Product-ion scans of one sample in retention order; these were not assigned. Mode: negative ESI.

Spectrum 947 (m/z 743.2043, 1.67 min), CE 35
[168.9882,30]
[218.9845,8]
[368.9745,100]
[412.9640,13]
[516.5256,2]

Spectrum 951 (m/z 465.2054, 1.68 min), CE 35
[96.9595,57]
[112.9849,95]
[113.8463,29]
[119.9728,24]
[125.0964,47]
[151.0252,35]
[171.1015,25]
[185.1169,27]
[187.0967,53]
[193.0837,42]
[277.2155,32]
[279.1957,31]
[293.2102,30]
[313.2369,32]
[321.2417,32]
[329.2324,55]
[351.2137,73]
[403.3213,31]
[418.9748,26]
[421.3311,29]
[429.2957,25]
[447.3098,100]

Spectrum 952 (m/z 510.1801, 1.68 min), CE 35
[112.9848,100]
[125.0962,69]
[155.0464,68]
[171.1018,93]
[195.2331,74]
[197.1169,98]
[319.6770,80]
[330.2359,81]

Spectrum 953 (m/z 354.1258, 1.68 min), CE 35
[112.9850,28]
[125.0966,29]
[168.1096,14]
[171.1018,28]
[183.8407,13]
[184.8259,13]
[185.1173,21]
[198.1490,22]
[223.1327,14]
[266.1839,16]
[291.1955,47]
[293.2111,67]
[294.2425,27]
[295.2263,100]
[308.1936,75]
[308.2221,26]
[309.2054,31]
[310.2003,15]
[311.2216,38]
[316.8328,13]
[336.2204,52]
[336.2541,15]

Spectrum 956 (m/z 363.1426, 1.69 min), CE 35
[61.9879,4]
[118.9920,35]
[168.9886,100]
[171.1020,4]
[209.1171,3]
[291.1948,2]
[297.1556,5]
[309.2062,3]
[318.9781,98]
[327.1656,8]
[327.2161,12]

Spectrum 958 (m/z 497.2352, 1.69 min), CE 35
[86.1183,15]
[103.1008,14]
[112.9851,16]
[159.1018,25]
[171.1019,64]
[185.0812,21]
[185.1171,75]
[187.0965,15]
[199.0963,19]
[201.1118,19]
[209.1169,16]
[293.2105,26]
[295.1749,15]
[297.2414,25]
[311.2214,100]
[312.2253,18]
[352.8268,15]
[390.1343,16]
[451.2308,31]
[451.2639,30]
[451.3250,17]
[485.0284,14]

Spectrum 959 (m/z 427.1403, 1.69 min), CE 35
[68.9953,7]
[89.0238,100]
[96.9595,57]
[96.9690,39]
[109.9518,6]
[112.9849,40]
[115.0200,8]
[159.1963,6]
[171.1019,19]
[192.1290,7]
[209.1173,10]
[211.0293,7]
[310.2071,6]
[311.2221,22]
[328.2194,14]
[342.9773,10]
[381.1753,7]
[381.2147,7]
[409.2368,8]

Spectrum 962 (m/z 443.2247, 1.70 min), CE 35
[68.9952,35]
[96.9596,7]
[107.9551,6]
[112.9849,100]
[127.0692,6]
[141.0778,6]
[171.1021,13]
[327.2159,13]
[381.2239,6]
[397.1873,8]
[397.2762,13]
[407.1579,6]
[425.2313,28]

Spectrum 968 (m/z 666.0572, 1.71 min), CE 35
[184.0392,2]
[221.0598,1]
[249.0544,1]
[329.2317,1]
[331.2474,1]
[358.9986,2]
[486.0293,1]
[515.0430,1]
[620.0638,4]
[636.0594,2]
[652.0546,1]
[666.0573,100]

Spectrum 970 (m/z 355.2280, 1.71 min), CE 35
[61.0097,6]
[113.0966,5]
[125.0964,3]
[137.0964,7]
[139.1121,4]
[155.1068,10]
[171.1017,19]
[185.1171,4]
[193.1222,5]
[195.1015,5]
[197.1172,3]
[209.1172,11]
[211.1331,3]
[247.2052,5]
[265.2159,3]
[275.1998,3]
[291.1952,46]
[293.2108,31]
[309.2056,71]
[311.2211,13]
[337.2177,44]
[355.2282,100]

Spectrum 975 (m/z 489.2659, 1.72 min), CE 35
[100.9330,82]
[104.9297,18]
[112.9849,60]
[115.9201,73]
[158.9747,100]
[250.9180,18]
[304.1905,19]
[305.1696,19]
[343.3982,20]
[425.2311,47]
[443.3521,19]

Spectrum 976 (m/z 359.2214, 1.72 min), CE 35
[171.1016,4]
[293.2104,2]
[295.2262,9]
[313.1873,4]
[313.2369,100]
[341.2108,2]
[341.2490,7]
[359.2224,8]

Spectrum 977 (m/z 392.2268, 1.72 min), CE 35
[99.9670,41]
[112.9964,40]
[116.0710,100]
[206.8136,45]
[281.8756,43]
[374.2339,50]
[374.2649,49]

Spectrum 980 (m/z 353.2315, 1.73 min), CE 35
[99.0807,5]
[109.0652,6]
[113.0964,7]
[125.0964,6]
[137.0962,8]
[151.1117,9]
[171.1021,6]
[185.1171,7]
[209.1166,16]
[223.1325,12]
[235.1323,5]
[265.1794,9]
[285.2050,9]
[289.1787,9]
[291.1949,7]
[291.2307,7]
[307.1892,59]
[307.2087,9]
[309.2419,6]
[335.2010,16]
[335.2202,7]
[353.2314,100]

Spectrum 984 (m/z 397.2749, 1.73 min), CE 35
[125.0963,7]
[139.1120,13]
[171.1018,29]
[185.1170,8]
[193.0835,31]
[201.1127,7]
[219.0992,7]
[221.1148,18]
[223.0944,10]
[233.1148,20]
[279.1956,11]
[291.1939,6]
[293.2108,37]
[293.2269,7]
[297.2411,8]
[309.2059,8]
[311.2213,24]
[329.2319,100]
[337.2177,53]
[351.2139,90]
[355.2275,16]
[397.2753,74]

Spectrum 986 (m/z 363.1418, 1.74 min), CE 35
[61.9878,30]
[118.9919,39]
[127.0508,11]
[129.1182,12]
[143.0707,14]
[149.1334,13]
[151.8310,12]
[155.0707,15]
[168.9884,100]
[178.9713,11]
[195.1385,12]
[196.2147,12]
[209.9877,11]
[211.1324,13]
[295.2266,81]
[299.0246,17]
[318.9781,98]
[319.2245,12]
[335.2214,12]
[345.2417,53]

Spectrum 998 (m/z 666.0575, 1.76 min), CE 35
[184.0394,2]
[221.0596,1]
[249.0542,1]
[329.2315,1]
[358.9987,2]
[515.0442,1]
[543.0396,1]
[620.0648,4]
[636.0598,2]
[652.0549,1]
[666.0576,100]

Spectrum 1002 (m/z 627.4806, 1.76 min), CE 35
[171.1018,5]
[185.1173,5]
[199.1329,3]
[201.1122,3]
[269.2117,2]
[277.2159,5]
[293.2109,14]
[295.2264,36]
[297.1520,5]
[299.1987,3]
[311.1670,5]
[311.2216,9]
[312.2254,3]
[313.2370,100]
[313.2586,3]
[314.2404,10]
[315.1928,5]
[315.2523,41]
[331.1874,4]
[333.2042,3]
[609.4723,3]
[627.4763,16]

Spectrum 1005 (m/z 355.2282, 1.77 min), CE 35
[61.0097,14]
[125.0964,6]
[137.0963,8]
[139.1120,6]
[155.1070,9]
[165.1276,7]
[167.1068,6]
[171.1017,16]
[185.1172,5]
[197.1171,4]
[209.1173,29]
[247.2052,10]
[265.2163,5]
[269.2109,5]
[287.2213,6]
[291.1952,91]
[293.2108,36]
[309.2056,100]
[311.2213,5]
[327.2021,5]
[337.2178,28]
[355.2282,65]

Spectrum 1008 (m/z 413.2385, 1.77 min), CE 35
[82.9458,6]
[99.1045,8]
[101.0602,41]
[110.1204,7]
[118.9918,12]
[139.1119,7]
[166.0969,7]
[168.9885,56]
[171.1017,28]
[193.0828,10]
[218.9850,27]
[269.2118,9]
[277.1828,24]
[295.2264,14]
[311.2214,100]
[313.2374,8]
[319.3942,7]
[329.2310,13]
[345.2426,9]
[367.2343,30]
[368.9754,59]

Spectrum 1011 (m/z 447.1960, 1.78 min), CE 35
[112.9850,100]
[151.0255,7]
[171.1021,6]
[174.9551,11]
[223.1319,8]
[233.1148,10]
[277.2163,13]
[293.2108,41]
[295.2263,12]
[297.1815,7]
[299.1976,37]
[311.1671,32]
[311.2213,50]
[315.1926,62]
[317.2091,6]
[329.2319,8]
[331.1880,6]
[333.2032,33]
[345.2048,6]
[363.2136,11]
[379.2087,83]
[401.1899,8]

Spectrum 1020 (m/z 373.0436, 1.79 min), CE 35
[63.0507,16]
[78.9853,43]
[125.0967,19]
[129.1025,18]
[171.1015,21]
[199.1321,16]
[225.0064,56]
[236.2644,15]
[279.0766,16]
[297.1550,63]
[327.1654,44]
[327.2021,100]
[327.2524,69]
[357.0122,61]
[373.0422,20]

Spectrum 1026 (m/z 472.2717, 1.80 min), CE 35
[100.9331,18]
[111.0990,14]
[112.9851,23]
[165.9446,14]
[221.0890,15]
[256.2021,28]
[259.7757,16]
[293.2104,32]
[295.2263,27]
[296.2293,39]
[377.3062,13]
[394.6605,15]
[400.9430,18]
[426.2393,23]
[426.2709,83]
[426.3068,100]
[454.3238,14]

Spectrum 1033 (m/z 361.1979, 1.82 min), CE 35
[113.0965,6]
[185.1176,2]
[223.0267,3]
[235.1692,2]
[275.2005,7]
[277.1827,2]
[293.1783,3]
[293.2108,100]
[295.2257,2]
[297.2332,3]
[315.1926,39]
[315.2523,59]
[343.2266,4]
[361.1982,18]

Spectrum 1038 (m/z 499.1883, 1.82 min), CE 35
[96.9597,2]
[112.9851,79]
[171.1016,4]
[180.9722,5]
[183.1020,4]
[183.1381,4]
[195.1383,7]
[277.2160,19]
[293.2111,2]
[295.2265,79]
[315.1927,2]
[317.2081,16]
[363.2138,100]
[431.2002,4]
[453.2473,3]
[453.2826,3]

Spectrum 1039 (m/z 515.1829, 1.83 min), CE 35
[112.9850,100]
[174.9551,5]
[180.9721,4]
[223.1316,6]
[233.1143,8]
[277.2159,14]
[291.1197,5]
[293.2110,18]
[295.2264,35]
[299.1978,26]
[311.1670,28]
[311.2215,13]
[315.1927,44]
[317.2085,6]
[331.1870,5]
[333.2031,16]
[345.2034,14]
[363.2138,38]
[379.1546,4]
[379.2087,43]
[401.1904,21]
[469.1778,14]

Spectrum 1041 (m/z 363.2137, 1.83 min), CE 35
[185.1175,5]
[279.2317,7]
[297.1519,15]
[297.2422,100]
[317.2087,2]
[319.2251,10]

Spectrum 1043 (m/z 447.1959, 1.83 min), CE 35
[112.9850,100]
[171.1017,6]
[174.9552,5]
[183.1016,10]
[223.1326,11]
[225.0065,7]
[233.1145,8]
[277.2159,19]
[291.1199,7]
[293.2109,39]
[295.2264,34]
[299.1978,38]
[311.1673,27]
[311.2215,15]
[315.1927,68]
[317.2086,7]
[331.1875,9]
[333.2032,31]
[345.2035,8]
[363.2138,36]
[379.2087,69]
[401.1904,10]

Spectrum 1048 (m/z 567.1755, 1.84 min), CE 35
[112.9849,87]
[171.1020,5]
[180.9720,12]
[183.1378,4]
[195.1382,7]
[248.9592,8]
[251.2000,3]
[269.2108,17]
[271.2266,23]
[277.1833,3]
[277.2158,13]
[293.2108,5]
[295.2263,100]
[296.2300,10]
[297.2418,29]
[311.2207,3]
[317.2083,14]
[363.2137,72]
[431.2009,10]
[453.1832,2]
[499.1893,4]
[521.3459,5]

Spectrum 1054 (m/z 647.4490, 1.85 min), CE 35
[183.1015,11]
[193.0835,9]
[207.0993,10]
[277.1835,15]
[279.2317,35]
[291.1982,8]
[293.2112,34]
[295.2267,100]
[296.2299,9]
[297.2419,18]
[299.1980,27]
[301.2136,37]
[311.1674,18]
[311.2214,15]
[313.2374,50]
[315.1929,23]
[315.2525,27]
[317.2086,87]
[319.2256,13]
[333.2038,15]
[335.2193,82]
[337.2361,23]

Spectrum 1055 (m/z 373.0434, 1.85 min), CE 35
[75.0589,11]
[86.8678,10]
[122.0982,9]
[151.0867,15]
[171.1012,10]
[174.8265,12]
[208.9751,17]
[209.1361,13]
[225.0063,50]
[291.1957,19]
[297.1557,12]
[305.2154,14]
[327.1662,26]
[327.2018,38]
[327.2521,30]
[327.2716,18]
[357.0126,100]
[358.9915,37]
[373.0429,12]

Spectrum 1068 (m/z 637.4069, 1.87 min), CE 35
[112.9849,13]
[171.1019,4]
[183.0114,4]
[277.1829,3]
[277.2148,3]
[291.1982,6]
[293.2108,13]
[295.2264,30]
[296.2303,3]
[297.2421,16]
[311.1671,5]
[311.2207,4]
[313.2374,5]
[315.2521,3]
[317.2086,4]
[319.2260,5]
[321.2408,3]
[325.1827,100]
[341.2495,5]
[341.2696,4]
[343.2282,3]
[365.2289,12]

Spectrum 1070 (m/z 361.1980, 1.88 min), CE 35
[113.0965,5]
[185.1173,3]
[195.1377,2]
[223.0273,3]
[249.2212,2]
[275.2005,3]
[293.1784,5]
[293.2108,100]
[295.2263,5]
[297.2328,14]
[313.2367,2]
[315.1927,34]
[315.2524,67]
[343.2263,3]
[361.1982,15]

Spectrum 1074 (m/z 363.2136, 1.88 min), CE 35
[155.1071,3]
[185.1174,3]
[279.2317,9]
[297.2421,100]
[317.2084,2]
[319.2248,8]

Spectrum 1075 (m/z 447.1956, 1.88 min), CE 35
[112.9850,100]
[183.1015,11]
[195.1381,7]
[223.1325,9]
[225.0065,17]
[233.1149,6]
[277.2159,24]
[293.2109,37]
[295.2264,55]
[299.1977,44]
[311.1674,12]
[311.2210,11]
[315.1926,71]
[317.2080,10]
[331.1870,6]
[333.2031,30]
[345.2030,9]
[363.2137,56]
[367.1848,6]
[379.2086,66]
[401.1897,9]
[403.3200,7]

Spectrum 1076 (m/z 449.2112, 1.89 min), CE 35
[112.9849,100]
[125.9926,8]
[183.1014,17]
[205.0832,6]
[249.2210,5]
[251.0888,17]
[279.2316,28]
[295.2263,60]
[297.2421,41]
[299.1978,10]
[301.2132,20]
[313.2365,16]
[317.2082,53]
[319.2240,7]
[333.2030,5]
[335.2187,49]
[363.2141,7]
[365.2289,30]
[381.2242,96]
[403.2054,16]
[405.3351,6]
[431.3164,5]

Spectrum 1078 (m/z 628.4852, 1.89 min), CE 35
[155.1435,3]
[171.1016,4]
[195.1381,4]
[277.2159,6]
[278.2191,7]
[291.1982,9]
[292.2020,7]
[293.2110,13]
[294.2141,13]
[295.2265,100]
[296.2299,100]
[300.2020,3]
[311.1678,6]
[312.1700,4]
[312.2244,3]
[313.2370,27]
[314.2406,25]
[315.1933,5]
[315.2527,22]
[316.1957,6]
[316.2560,21]
[628.4847,14]

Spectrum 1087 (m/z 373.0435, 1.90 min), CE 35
[72.0729,13]
[96.9804,13]
[129.0411,12]
[135.0723,11]
[181.9375,14]
[209.1366,15]
[225.0066,26]
[291.1945,14]
[293.3549,14]
[295.2262,14]
[305.2139,100]
[309.2418,18]
[327.2530,24]
[327.2721,24]
[355.0341,15]
[357.0121,64]
[373.0445,21]

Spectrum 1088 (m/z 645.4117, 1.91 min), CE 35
[113.0966,5]
[171.1022,4]
[183.1018,5]
[219.0993,7]
[233.1146,9]
[247.2051,5]
[277.2155,9]
[291.1985,8]
[293.2108,65]
[294.2134,4]
[295.2264,100]
[297.1823,8]
[299.1978,60]
[311.1670,21]
[311.2214,6]
[313.2363,10]
[315.1926,79]
[325.1828,45]
[331.1663,11]
[331.1878,11]
[333.2034,25]
[347.2579,5]

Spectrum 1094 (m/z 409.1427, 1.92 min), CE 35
[96.9690,15]
[100.9083,9]
[112.9849,14]
[131.0707,11]
[171.1018,23]
[237.1845,26]
[267.1954,13]
[268.3358,10]
[291.1952,41]
[293.2107,36]
[295.2267,49]
[309.2052,29]
[325.1828,100]
[332.0965,10]
[341.2679,21]
[344.8929,10]
[363.2307,45]
[373.2732,30]
[391.2842,65]

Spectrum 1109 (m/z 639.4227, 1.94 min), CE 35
[171.1017,4]
[183.0111,5]
[201.1119,2]
[209.1169,3]
[291.1971,5]
[293.2108,7]
[295.2263,11]
[297.2418,5]
[305.2141,11]
[311.2206,2]
[319.2260,3]
[325.1827,100]
[326.1862,4]
[327.1793,3]
[327.2161,6]
[327.2721,2]
[339.1982,3]
[345.2428,3]

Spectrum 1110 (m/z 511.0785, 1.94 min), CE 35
[75.0373,9]
[85.0351,9]
[148.1952,9]
[171.1019,13]
[185.1172,41]
[223.0265,29]
[225.0065,100]
[285.7622,11]
[295.2257,14]
[297.2399,9]
[333.0714,38]
[357.0123,31]
[373.0433,20]
[375.0230,12]
[382.9825,11]
[397.1878,13]
[437.1186,10]
[465.1685,31]
[508.2063,15]

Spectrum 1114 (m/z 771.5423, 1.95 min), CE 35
[108.8679,16]
[131.0798,20]
[268.2605,24]
[291.1978,48]
[292.7539,22]
[295.2265,65]
[297.2419,46]
[299.2568,28]
[305.2138,100]
[319.3633,27]
[325.1823,100]
[346.1384,23]
[368.3138,26]

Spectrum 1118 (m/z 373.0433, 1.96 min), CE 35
[79.9568,11]
[114.1225,2]
[117.9611,3]
[119.0232,2]
[158.0989,2]
[167.1560,3]
[243.0569,3]
[288.9969,4]
[291.1952,4]
[295.2267,4]
[305.2139,100]
[309.2412,3]
[327.2525,8]
[327.2723,6]
[357.0125,7]

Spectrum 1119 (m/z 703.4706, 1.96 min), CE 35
[101.0961,9]
[205.8657,10]
[256.1306,9]
[291.2006,29]
[292.2021,12]
[293.2117,16]
[295.2287,32]
[297.2440,34]
[298.2469,17]
[299.2597,100]
[305.2161,32]
[317.2099,49]
[325.1844,13]
[335.2199,19]
[339.2006,36]
[365.1288,10]
[365.2296,14]
[367.2463,46]
[381.2257,17]
[635.4886,34]

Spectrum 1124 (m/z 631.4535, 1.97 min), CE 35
[167.1069,5]
[183.1016,14]
[205.0838,7]
[207.0992,7]
[279.2316,29]
[293.2109,10]
[295.2265,86]
[297.2420,100]
[299.1979,15]
[299.2575,12]
[301.2138,37]
[305.2142,8]
[313.2368,7]
[315.1926,9]
[317.2083,75]
[319.2258,61]
[321.2416,10]
[333.2034,7]
[335.2189,65]
[339.1984,50]
[503.3336,10]
[615.4576,9]

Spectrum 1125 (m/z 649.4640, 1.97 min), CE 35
[183.1015,14]
[205.0834,12]
[207.0988,7]
[249.2214,6]
[251.2371,3]
[279.2316,42]
[293.2107,4]
[295.2263,88]
[297.2420,19]
[299.1976,19]
[301.2134,48]
[305.2140,7]
[313.2369,7]
[315.1928,8]
[317.2083,100]
[319.2240,7]
[333.1822,5]
[333.2033,7]
[335.2188,83]
[519.3298,6]
[631.4510,4]
[649.4642,99]

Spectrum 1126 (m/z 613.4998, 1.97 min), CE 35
[155.1435,3]
[251.2369,3]
[293.2111,3]
[295.2267,100]
[296.2300,8]
[297.2418,5]
[298.2456,5]
[299.2578,69]
[313.2371,8]
[315.2526,2]
[317.2091,3]
[319.2268,2]

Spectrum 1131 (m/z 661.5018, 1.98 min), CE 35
[195.1383,7]
[235.1683,4]
[247.1692,8]
[285.2570,3]
[291.1992,4]
[293.2096,4]
[295.2265,40]
[297.2419,4]
[299.2581,9]
[305.2140,12]
[306.2188,5]
[311.2219,7]
[317.2088,4]
[325.1830,67]
[327.2308,4]
[329.2472,25]
[339.1985,46]
[345.2417,11]
[347.2577,100]
[367.2296,5]
[513.1002,4]
[625.4686,7]

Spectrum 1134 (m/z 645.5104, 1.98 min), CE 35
[155.1431,4]
[251.2370,4]
[293.2105,4]
[295.2264,100]
[297.2416,3]
[299.2574,9]
[305.2141,9]
[311.2216,2]
[313.2368,9]
[325.1830,5]
[329.2473,2]
[345.2421,8]
[347.2574,12]

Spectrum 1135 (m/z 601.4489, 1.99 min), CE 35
[79.9568,6]
[299.2578,15]
[300.2610,27]
[301.2640,14]
[305.2140,100]

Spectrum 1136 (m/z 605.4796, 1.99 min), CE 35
[79.9569,9]
[171.1019,4]
[211.1330,2]
[291.1984,69]
[293.2108,43]
[295.2264,4]
[305.2140,100]
[306.2174,3]
[307.2104,3]
[309.2056,3]
[311.2213,23]
[329.2316,3]

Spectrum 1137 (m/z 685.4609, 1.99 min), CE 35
[129.0431,3]
[279.2310,10]
[291.1979,6]
[295.2259,18]
[297.2417,85]
[299.2572,100]
[300.2602,4]
[305.2138,22]
[319.2250,11]
[321.2395,7]
[325.1810,5]
[339.1980,17]
[365.2288,47]
[367.2445,58]
[493.1181,4]
[619.4885,70]
[654.6694,4]
[661.7001,4]

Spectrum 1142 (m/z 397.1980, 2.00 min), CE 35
[79.9222,8]
[92.0503,10]
[95.9910,8]
[99.9251,25]
[100.9331,33]
[106.0176,8]
[115.9202,19]
[116.9278,100]
[136.0397,8]
[153.1954,10]
[171.1015,11]
[253.2162,9]
[293.2111,9]
[295.0212,9]
[295.2261,46]
[353.2674,16]
[381.1714,71]

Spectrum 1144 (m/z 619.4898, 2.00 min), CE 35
[291.1960,2]
[293.2112,3]
[295.2268,3]
[297.2423,10]
[298.2459,3]
[299.2579,100]
[300.2612,3]
[305.2144,6]
[306.2176,7]
[307.2104,5]
[311.2217,3]
[319.2251,6]
[321.2413,15]
[323.2581,7]
[325.1831,6]
[327.2163,3]

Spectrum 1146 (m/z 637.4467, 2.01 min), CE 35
[79.9570,3]
[183.0113,6]
[295.2265,33]
[296.2295,5]
[297.2418,8]
[299.2578,64]
[300.2612,9]
[301.2641,6]
[305.2141,45]
[305.2473,5]
[313.2367,4]
[317.2086,4]
[318.2123,6]
[319.2271,6]
[321.2419,14]
[323.2575,40]
[335.2183,3]
[336.2220,5]
[339.1983,100]
[339.2518,3]
[340.2017,5]
[341.1937,3]

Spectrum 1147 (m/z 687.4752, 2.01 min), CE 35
[293.2104,2]
[295.2264,10]
[297.2417,3]
[299.2575,100]
[300.2606,3]
[305.2137,5]
[319.2241,6]
[321.2384,3]
[325.1815,3]
[367.2446,55]
[368.2499,3]
[374.2678,4]
[375.2722,6]
[393.2972,2]
[621.5047,29]

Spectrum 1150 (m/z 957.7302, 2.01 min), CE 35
[169.1047,5]
[179.8190,6]
[189.0264,5]
[279.2305,10]
[284.9002,6]
[295.2263,16]
[297.2417,13]
[299.2574,100]
[301.2141,16]
[305.2138,8]
[317.2078,72]
[319.2242,18]
[321.2394,13]
[335.2192,11]
[339.1968,8]
[380.1464,7]
[619.4893,16]
[621.5039,47]
[635.4839,53]
[657.4625,15]
[690.0026,7]
[785.5152,7]

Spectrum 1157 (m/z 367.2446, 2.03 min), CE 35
[299.2577,100]
[319.2241,3]
[321.2412,8]
[367.2448,29]

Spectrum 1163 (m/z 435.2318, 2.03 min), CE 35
[112.9848,34]
[129.1025,3]
[281.2466,2]
[297.2415,3]
[299.2575,100]
[319.2239,4]
[321.2388,4]
[367.2447,67]

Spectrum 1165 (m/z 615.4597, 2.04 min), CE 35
[79.9567,5]
[104.9987,22]
[155.1433,4]
[156.1466,3]
[183.1020,3]
[251.2375,4]
[252.2396,3]
[293.2104,6]
[295.2264,87]
[296.2298,100]
[297.2328,50]
[299.2577,61]
[300.2610,74]
[301.2639,49]
[313.2367,4]
[314.2405,7]
[315.1932,2]
[315.2542,3]
[317.2089,8]
[319.2293,98]
[615.4579,36]

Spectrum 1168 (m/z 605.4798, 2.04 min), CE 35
[79.9569,5]
[171.1018,3]
[291.1980,5]
[293.2109,29]
[295.2263,2]
[305.2141,100]
[309.2054,2]
[311.2214,22]
[329.2318,2]

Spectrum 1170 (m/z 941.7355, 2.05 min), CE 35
[152.8984,2]
[154.8639,2]
[233.1145,4]
[258.2920,2]
[293.2103,4]
[295.2256,10]
[297.2422,4]
[299.2574,100]
[300.2615,5]
[311.2210,13]
[319.2286,33]
[321.2393,5]
[351.2143,6]
[489.8797,3]
[541.7651,3]
[588.3297,3]
[607.4572,5]
[620.4934,5]
[621.5043,93]
[622.5052,6]
[629.4371,18]
[699.9581,3]

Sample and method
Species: Homo sapiens
Acquired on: Obitrap ID-X Tribrid
Sample: material: tibial bone; time: 872 days post-mortem; decomposition stage: Skeletonised; method: HILIC, negative ESI, metabolomics; clinical group: deceased body donor
Title: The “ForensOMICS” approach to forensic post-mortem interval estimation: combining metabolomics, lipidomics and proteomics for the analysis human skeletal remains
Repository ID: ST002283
